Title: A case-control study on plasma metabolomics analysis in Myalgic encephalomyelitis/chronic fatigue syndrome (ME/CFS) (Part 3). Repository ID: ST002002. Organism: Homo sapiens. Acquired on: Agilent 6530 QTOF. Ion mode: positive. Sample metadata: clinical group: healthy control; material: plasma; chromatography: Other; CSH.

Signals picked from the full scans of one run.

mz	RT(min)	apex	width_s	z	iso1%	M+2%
695.573	10.19	7.6e4	6	1	57	17
808.738	10.19	2.4e4	6	1	56	20
927.763	10.19	2.2e4	5	-	-	-
717.631	10.20	1.4e4	6	1	54	-
948.800	10.21	4.8e4	9	1	86	-
834.753	10.22	6.8e4	7	1	60	20
993.865	10.22	2.6e4	6	-	-	-
774.711	10.22	1.6e4	6	1	71	21
1006.876	10.22	1.4e4	6	1	70	-
929.809	10.22	1.3e4	4	-	-	-
760.694	10.23	1.4e4	7	1	64	-
240.227	10.28	1.3e4	8	-	-	-
241.221	10.29	2.1e4	10	1	17	-
439.212	10.29	1.5e4	9	1	19	-
860.768	10.31	1.4e5	7	1	60	22
930.844	10.31	6.2e4	6	1	67	-
865.725	10.31	1.7e4	7	1	67	20
1008.893	10.33	2.5e4	6	1	71	34
492.404	10.33	2.3e4	78	-	-	-
888.790	10.33	2.3e4	9	-	-	-
1268.124	10.34	1.6e4	3	1	106	52
122.057	10.34	1.3e4	110	-	-	-
366.263	10.35	6.5e4	52	1	29	5
994.877	10.35	6.5e4	6	1	68	27
640.601	10.35	5.3e4	5	1	52	13
903.743	10.35	3.9e4	6	1	70	25
929.758	10.35	3.3e4	6	-	-	-
301.141	10.35	1.8e4	11	1	20	-
380.279	10.35	1.3e4	53	-	-	-
924.801	10.36	3.5e5	9	1	70	-
886.784	10.36	8.7e4	7	1	63	-
950.815	10.36	4.3e4	12	1	89	-
1294.137	10.36	1.5e4	3	1	98	44
898.785	10.37	4.2e5	6	1	66	-
736.696	10.39	2.4e4	6	-	-	-
750.711	10.39	2.3e4	6	1	59	21
722.680	10.39	1.1e4	6	1	62	-
671.574	10.39	3.3e5	6	1	54	14
1320.155	10.39	9.4e4	6	1	97	48
866.816	10.39	2.8e4	6	1	56	-
694.637	10.39	2.0e4	8	-	-	-
391.284	10.40	1.4e5	8	1	29	-
205.085	10.40	7.2e4	8	1	15	-
149.023	10.40	6.0e4	8	-	-	-
907.849	10.40	2.2e4	5	1	36	-
687.547	10.40	1.2e4	6	1	42	-
666.617	10.42	3.7e6	6	1	53	14
369.350	10.42	2.1e6	6	1	31	5
892.832	10.42	1.5e5	6	1	63	21
1017.936	10.42	6.5e4	6	1	83	35
729.532	10.42	1.8e4	5	-	-	-
737.699	10.42	1.5e4	6	-	-	-
279.159	10.43	1.9e5	8	1	18	-
796.739	10.43	1.3e5	6	1	55	17
827.711	10.43	5.6e4	5	1	53	17
906.844	10.43	3.8e4	5	-	-	-
649.592	10.44	3.7e4	6	1	52	-
864.797	10.44	1.1e4	7	1	60	-
822.755	10.44	9.5e5	6	1	54	18
853.727	10.45	1.4e5	6	1	58	20
848.770	10.46	2.9e6	7	1	62	21
693.632	10.46	4.5e4	8	-	-	-
889.798	10.46	2.3e4	7	-	-	-
1684.464	10.46	1.6e4	4	1	119	77
918.849	10.47	3.8e5	8	1	67	22
881.749	10.47	6.5e4	8	-	-	-
692.634	10.47	5.6e4	4	-	-	-
890.810	10.47	2.9e4	7	1	52	-
932.863	10.48	8.9e4	8	1	61	25
904.824	10.48	4.8e4	9	-	-	-
915.813	10.48	4.3e4	6	-	-	-
938.710	10.48	1.4e4	7	1	81	-
878.800	10.49	7.4e4	7	-	-	-
879.743	10.50	3.2e5	7	1	61	-
877.199	10.50	2.8e4	5	-	-	-
916.826	10.51	6.8e4	7	1	53	-
882.752	10.51	1.6e4	7	1	25	-
874.785	10.52	7.3e6	6	1	68	25
944.863	10.52	1.3e6	6	1	68	24
958.880	10.52	2.8e5	7	1	70	25
930.847	10.52	9.8e4	7	1	67	-
895.716	10.53	2.4e4	7	1	67	37
937.701	10.53	2.1e4	7	-	-	-
900.800	10.54	1.9e6	6	1	70	26
970.879	10.55	2.7e5	7	1	68	28
905.763	10.56	1.1e5	7	1	57	-
928.819	10.56	4.6e4	13	1	36	-
956.862	10.56	2.6e4	9	1	71	-
984.894	10.57	8.0e4	8	1	69	28
942.843	10.58	1.8e4	10	1	74	-
836.769	10.62	6.5e4	8	1	65	23
921.867	10.63	1.1e4	7	-	-	-
867.743	10.67	1.6e4	7	1	71	-
862.786	10.68	1.7e5	7	1	64	23
932.862	10.68	8.4e4	7	1	62	24
186.058	10.68	4.3e4	16	-	-	-
893.763	10.68	1.3e4	6	1	65	-
948.885	10.68	1.1e4	7	-	-	-
888.801	10.69	1.1e5	7	1	70	28
241.221	10.71	2.8e4	15	-	-	-
253.239	10.71	1.6e4	18	-	-	-
915.815	10.71	1.1e4	8	-	-	-
952.834	10.72	2.3e4	12	1	87	-
213.190	10.73	7.3e4	16	-	-	-
439.213	10.73	1.8e4	13	1	17	-
225.209	10.74	2.1e5	16	-	-	-
239.224	10.74	7.3e4	16	1	16	-
425.197	10.74	2.2e4	14	1	20	-
211.193	10.77	2.2e5	16	1	14	-
227.206	10.77	7.2e4	16	1	16	-
226.211	10.77	3.1e4	16	-	-	-
954.841	10.77	1.1e4	21	-	-	-
1010.912	10.78	2.2e4	4	1	69	30
996.898	10.78	3.4e4	5	1	81	36
931.784	10.79	1.5e4	3	-	-	-
926.826	10.82	1.8e5	5	1	72	-
855.755	10.83	8.0e4	6	1	54	22
894.860	10.83	4.6e4	7	-	-	-
934.890	10.83	8.0e4	8	1	58	24
920.878	10.85	3.2e5	7	1	68	25
881.771	10.85	2.7e5	6	1	61	-
895.866	10.85	2.8e4	5	-	-	-
897.745	10.85	1.9e4	8	-	-	-
892.840	10.85	1.9e4	7	1	61	-
876.813	10.86	6.1e6	7	1	66	24
850.798	10.86	1.9e6	6	1	60	20
947.897	10.86	6.7e5	7	-	-	-
824.782	10.86	2.0e5	6	1	55	19
960.908	10.86	2.0e5	8	1	69	25
949.904	10.86	6.4e4	6	1	20	-
906.855	10.86	4.6e4	6	-	-	-
939.729	10.86	1.7e4	7	-	-	-
918.855	10.87	5.5e4	7	1	56	-
946.893	10.88	9.9e5	7	-	-	-
948.900	10.88	2.4e5	7	-	-	-
932.876	10.88	7.7e4	7	1	66	-
917.842	10.88	3.2e4	6	-	-	-
883.775	10.89	5.8e4	8	1	20	-
898.749	10.89	1.4e4	8	-	-	-
902.826	10.90	1.8e6	7	1	71	26
391.287	10.90	8.1e4	8	1	29	6
959.891	10.90	1.5e4	10	-	-	-
931.845	10.90	1.4e4	7	-	-	-
945.869	10.90	1.1e4	9	-	-	-
369.354	10.91	7.8e5	6	1	29	5
668.641	10.91	3.0e5	7	1	53	14
972.904	10.91	2.5e5	8	1	69	26
1019.964	10.91	3.0e4	6	1	78	34
1324.202	10.93	5.2e4	6	1	98	-
673.595	10.93	2.3e4	7	1	57	15
907.775	10.93	1.1e5	3	1	64	24
928.838	10.93	9.0e4	10	-	-	-
929.840	10.93	8.9e4	8	1	52	-
986.916	10.93	6.9e4	8	1	78	25
944.867	10.93	1.6e4	10	-	-	-
122.055	10.94	1.3e4	19	-	-	-
998.911	10.98	1.3e4	9	1	70	-
864.801	11.02	5.4e4	10	1	57	23
934.877	11.02	2.8e4	10	1	69	-
911.877	11.02	1.6e4	6	-	-	-
869.832	11.02	3.0e5	6	1	58	-
896.838	11.02	2.0e4	6	1	71	-
874.788	11.03	3.0e4	6	1	59	-
939.910	11.04	1.4e5	6	1	69	25
868.825	11.04	1.6e4	6	-	-	-
871.838	11.05	6.1e4	6	1	25	-
925.894	11.05	2.0e4	6	1	61	25
953.926	11.06	7.7e4	6	1	72	-
890.815	11.07	8.2e4	7	1	70	24
439.212	11.12	2.3e4	15	1	21	-
425.197	11.15	2.7e4	16	-	-	-
122.060	11.16	1.2e4	6	-	-	-
878.817	11.26	7.1e5	5	1	60	21
852.801	11.26	1.2e5	6	1	57	20
931.848	11.26	5.5e4	6	1	52	19
922.878	11.26	4.7e4	7	1	65	22
883.773	11.26	4.5e4	6	1	61	24
934.877	11.26	2.5e4	7	1	80	-
936.891	11.26	2.5e4	7	1	57	22
904.833	11.27	6.2e5	5	1	69	23
948.895	11.27	2.2e5	6	1	67	24
974.910	11.27	1.6e5	6	1	76	27
962.910	11.27	1.0e5	6	1	66	23
988.926	11.27	7.8e4	7	1	67	27
930.848	11.27	5.0e4	6	-	-	-
909.791	11.27	4.4e4	5	1	66	23
920.862	11.27	2.2e4	6	1	60	-
960.893	11.27	2.1e4	8	1	70	-
1000.925	11.27	1.3e4	8	1	65	33
946.877	11.27	2.0e4	7	1	64	-
122.058	11.34	1.4e4	22	-	-	-
806.773	11.37	1.6e4	6	1	66	-
369.350	11.37	1.7e4	7	1	37	-
722.680	11.38	3.9e4	6	1	53	19
367.332	11.38	3.1e4	7	1	29	-
792.758	11.39	1.6e4	6	1	62	21
892.832	11.41	1.2e4	6	1	69	-
880.832	11.60	3.0e4	6	1	63	22
990.941	11.60	2.0e4	6	1	75	32
932.862	11.60	1.9e4	7	1	90	48
